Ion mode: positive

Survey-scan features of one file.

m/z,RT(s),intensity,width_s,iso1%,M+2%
110.006,18,1.8e5,2,13,-
128.017,18,1.4e5,2,-,-
123.037,18,4.5e4,2,-,-
241.999,18,4.3e4,1,-,-
95.057,19,9.4e4,2,5,-
112.085,19,4.5e4,2,6,-
130.085,19,2.9e5,1,5,-
147.111,19,7.6e4,1,6,-
191.075,19,6.2e4,2,-,-
223.023,20,2.7e5,1,-,-
207.049,20,1.6e5,1,-,-
358.999,20,1.2e5,1,-,-
343.024,20,6.4e4,1,-,-
374.971,20,6.1e4,2,-,-
578.937,20,4.1e4,1,-,-
274.873,20,2.4e5,2,-,-
122.924,20,1.9e5,1,-,-
206.886,20,1.8e5,1,-,-
258.896,20,1.3e5,1,-,-
494.809,20,1.0e5,1,-,-
478.836,20,9.6e4,1,-,-
190.911,20,9.3e4,1,-,-
410.847,20,8.6e4,1,-,-
426.820,20,7.5e4,1,-,-
510.784,20,5.9e4,1,-,-
394.873,20,4.1e4,1,-,-
251.029,20,2.6e5,1,-,-
235.056,20,1.6e5,2,-,-
201.930,21,9.6e4,1,-,-
239.918,21,6.7e4,1,-,-
296.066,21,7.9e5,1,6,5
222.028,21,1.6e5,1,-,-
280.092,21,1.1e5,1,-,-
158.090,21,4.8e4,2,-,-
175.118,21,1.2e6,2,6,-
104.106,21,8.7e5,2,4,-
203.049,21,7.4e4,1,-,-
206.052,21,6.1e4,2,-,-
137.068,21,5.2e4,2,-,-
156.074,21,4.9e4,1,-,-
110.069,21,4.2e4,1,-,-
258.110,22,1.9e6,1,-,-
184.072,22,1.8e6,1,4,1
130.048,22,2.4e5,1,4,-
291.129,22,7.0e4,1,-,-
162.110,22,1.0e6,2,5,-
489.117,22,1.3e5,2,10,-
148.058,22,6.2e4,2,6,-
511.094,22,4.4e4,2,17,-
98.983,22,2.0e5,2,-,-
381.078,22,1.4e5,2,10,7
132.074,22,1.4e6,2,3,-
118.085,22,3.1e5,2,4,-
365.107,22,1.2e5,2,10,-
287.242,22,5.4e4,2,-,-
427.095,23,3.4e5,2,12,8
203.147,23,2.2e5,2,7,-
465.051,23,1.2e5,1,-,-
116.069,23,1.0e5,2,5,-
146.115,23,8.9e4,2,-,-
90.053,23,6.7e4,2,-,-
543.134,23,5.9e4,2,15,9
449.076,23,5.9e4,1,-,-
527.159,23,5.7e4,2,-,-
134.115,23,7.6e4,3,-,-
144.099,23,2.4e5,1,-,-
386.238,23,7.3e4,2,-,-
542.369,23,5.9e4,1,-,-
517.265,23,4.5e4,2,22,-
160.131,24,1.2e5,1,7,-
348.069,24,7.9e4,2,9,-
215.050,24,5.3e4,2,-,-
204.123,24,1.2e6,2,7,1
177.956,27,1.0e5,8,-,-
84.958,31,1.1e6,1,-,-
298.041,31,1.1e5,2,-,-
279.093,31,7.0e4,2,-,-
348.069,33,7.0e4,2,-,-
169.037,33,3.1e5,2,-,-
219.020,33,1.6e5,1,5,-
174.992,33,1.4e5,3,4,-
204.124,34,8.2e5,2,7,1
134.118,34,6.2e4,2,-,-
123.056,34,1.1e6,2,4,-
133.033,35,1.8e5,3,-,-
150.059,35,6.9e4,2,6,-
308.090,35,7.8e4,3,11,5
137.048,36,3.7e6,3,8,-
159.027,36,2.0e5,3,5,-
119.036,36,9.8e4,3,-,-
137.318,36,7.9e4,2,-,-
220.999,36,1.3e5,3,7,-
153.041,41,4.4e5,3,4,-
348.071,41,1.5e5,3,9,2
248.149,44,7.4e4,6,11,-
202.180,45,5.5e4,4,12,-
152.057,49,5.8e4,8,-,-
329.031,50,4.6e4,6,12,3
267.059,51,1.1e5,4,9,-
136.076,51,5.8e5,4,6,-
165.054,51,4.2e5,4,7,-
182.084,51,3.2e5,4,8,1
123.044,51,2.4e5,4,6,1
119.051,51,2.1e5,4,6,-
147.044,51,1.6e5,4,7,1
91.054,51,6.0e4,4,7,-
95.049,51,5.6e4,4,6,-
266.033,52,4.5e4,4,-,-
248.149,53,5.9e4,7,10,-
132.102,60,8.5e4,4,7,-
216.053,60,7.3e4,3,7,-
86.096,60,4.9e4,3,6,-
214.917,61,1.2e6,1,4,-
84.958,61,1.1e6,1,-,-
186.922,61,2.4e5,2,-,-
298.042,61,1.2e5,2,-,-
279.093,61,7.6e4,1,-,-
316.052,61,4.2e4,1,-,-
651.106,62,5.8e4,5,22,11
613.158,62,2.7e5,4,19,9
307.084,63,9.1e5,4,20,-
326.058,63,2.2e5,4,23,-
484.116,63,8.6e4,4,15,8
345.031,63,7.2e4,6,23,-
125.987,83,1.4e5,31,3,-
152.058,88,1.8e5,6,5,-
137.047,88,1.1e6,6,4,-
291.070,88,4.5e5,8,9,1
559.150,88,4.2e5,4,17,3
307.045,88,1.1e5,9,10,6
353.041,88,4.9e4,6,12,-
214.917,91,1.1e6,1,-,-
84.958,91,1.0e6,1,-,-
186.922,91,2.3e5,3,-,-
344.876,91,2.0e5,2,-,-
298.041,91,1.1e5,1,15,-
232.927,91,1.1e5,2,-,-
279.093,91,6.9e4,1,-,-
316.052,91,4.0e4,1,11,-
125.986,95,1.3e5,22,-,-
214.091,99,6.9e4,78,-,-
143.998,104,1.4e5,51,-,-
188.068,106,7.1e4,3,-,-
137.046,106,4.3e4,4,-,-
188.066,107,6.9e4,4,9,-
120.083,114,3.2e6,3,12,-
103.055,114,9.5e5,2,5,-
166.086,114,6.5e5,3,7,1
95.049,114,1.0e5,2,5,-
118.066,114,9.7e4,2,-,-
120.336,114,8.1e4,2,-,-
250.038,114,7.9e4,3,11,-
369.114,114,7.2e4,2,16,-
149.060,114,4.7e4,3,9,-
102.046,114,4.5e4,2,-,-
320.096,116,1.7e5,2,10,-
367.151,116,4.6e4,2,17,-
472.284,116,5.0e4,2,44,-
509.220,119,4.1e4,2,46,-
143.998,120,8.2e4,24,-,-
364.873,120,9.3e4,2,57,-
214.917,121,1.1e6,1,-,-
84.958,121,9.5e5,1,-,-
186.921,121,2.1e5,2,-,-
344.875,121,1.8e5,1,-,-
232.927,121,1.0e5,1,-,-
298.041,121,8.1e4,1,14,-
279.093,121,6.2e4,1,-,-
173.131,121,4.4e4,2,-,-
241.979,121,4.2e4,2,-,-
427.225,122,1.5e5,2,39,-
187.099,123,5.1e4,2,20,-
295.127,124,9.3e4,2,15,-
172.073,126,7.1e5,2,5,1
128.047,126,1.8e5,2,-,-
217.104,127,1.4e5,2,-,-
230.141,127,7.3e4,3,-,-
384.115,128,4.7e4,2,15,-
408.883,131,1.3e5,2,60,-
232.154,133,1.8e5,2,9,-
297.169,133,6.0e4,2,31,-
334.158,133,5.7e4,2,14,-
417.244,133,1.4e5,2,17,4
365.213,134,1.1e6,2,27,-
517.264,134,1.4e5,2,18,-
384.184,134,7.8e4,2,35,-
729.411,134,7.6e4,2,32,-
630.343,134,4.2e4,2,27,6
472.757,134,6.2e4,2,47,-
185.011,135,5.1e4,2,-,-
532.283,135,4.6e4,2,32,-
226.040,135,4.5e4,3,9,-
391.228,135,1.6e5,2,55,-
266.648,135,5.4e4,2,27,-
476.761,136,2.0e5,2,48,-
318.177,136,1.1e5,2,46,-
340.684,137,4.2e4,3,34,-
261.130,138,6.4e4,3,9,-
375.186,138,4.7e4,2,15,-
629.362,139,4.1e4,2,-,-
